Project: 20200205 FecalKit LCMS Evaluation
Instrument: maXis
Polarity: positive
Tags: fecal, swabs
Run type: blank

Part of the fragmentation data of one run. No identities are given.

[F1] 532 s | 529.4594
  529.4556,100
  527.3035,28
  184.8744,24
  527.4302,18
  500.2741,16
  279.1151,14
  81.9941,13
  282.1826,12
  301.1288,12
  526.3689,12

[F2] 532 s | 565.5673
  310.3016,100
  565.5631,77
  282.2669,70
  281.2828,29
  563.2780,28
  563.3185,26
  563.3620,26
  311.3069,24
  388.8585,22
  181.0647,20

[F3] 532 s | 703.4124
  703.4118,100
  671.3861,44
  80.9178,12
  672.3932,12
  645.3669,12
  700.3441,7
  341.1519,7
  629.3245,7
  701.3210,7
  663.4951,6

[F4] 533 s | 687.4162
  687.4177,100
  685.4420,29
  684.4306,10
  305.0464,6
  265.0909,5
  685.7648,5
  395.1991,5
  184.8831,5
  685.3204,5
  215.8940,5

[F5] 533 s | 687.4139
  687.4166,100
  685.4299,20
  685.3392,5
  685.5690,5
  685.5229,4
  263.0338,3
  183.0500,3
  367.1631,3
  191.0201,2
  343.1677,2

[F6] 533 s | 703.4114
  703.4092,100
  671.3931,41
  701.3621,22
  701.5217,21
  80.9157,20
  645.3702,20
  606.5584,15
  537.2123,15
  221.1772,14
  679.3832,14

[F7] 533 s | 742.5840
  262.2428,100
  724.5741,54
  562.5229,24
  725.5686,24
  263.2448,23
  226.0286,22
  184.8697,21
  503.1050,19
  429.0797,16
  415.0384,16

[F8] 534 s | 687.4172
  687.4177,100
  685.4434,9
  685.3420,3
  264.9789,2
  237.0965,2
  409.2415,2
  670.4108,2
  601.5008,2
  684.3530,1
  311.1418,1

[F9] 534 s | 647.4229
  647.4238,100
  80.9168,31
  367.1004,31
  645.5566,25
  479.2231,22
  591.3641,21
  184.8768,20
  644.5302,17
  165.1044,16
  98.0678,15

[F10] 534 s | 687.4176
  687.4147,100
  685.4368,13
  443.1959,2
  685.3350,2
  190.8851,2
  629.5228,2
  684.3239,2
  251.0716,2
  452.2307,2
  627.5275,2

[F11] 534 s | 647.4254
  647.4196,100
  423.1616,21
  645.4252,16
  233.1352,15
  645.3568,13
  587.5514,13
  413.6991,13
  82.9137,12
  509.3148,12
  609.5225,12

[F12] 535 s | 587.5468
  587.5480,100
  585.2993,14
  123.0149,13
  421.1870,9
  279.1067,7
  572.8350,7
  569.4966,7
  317.1234,7
  380.2422,7
  323.1418,6
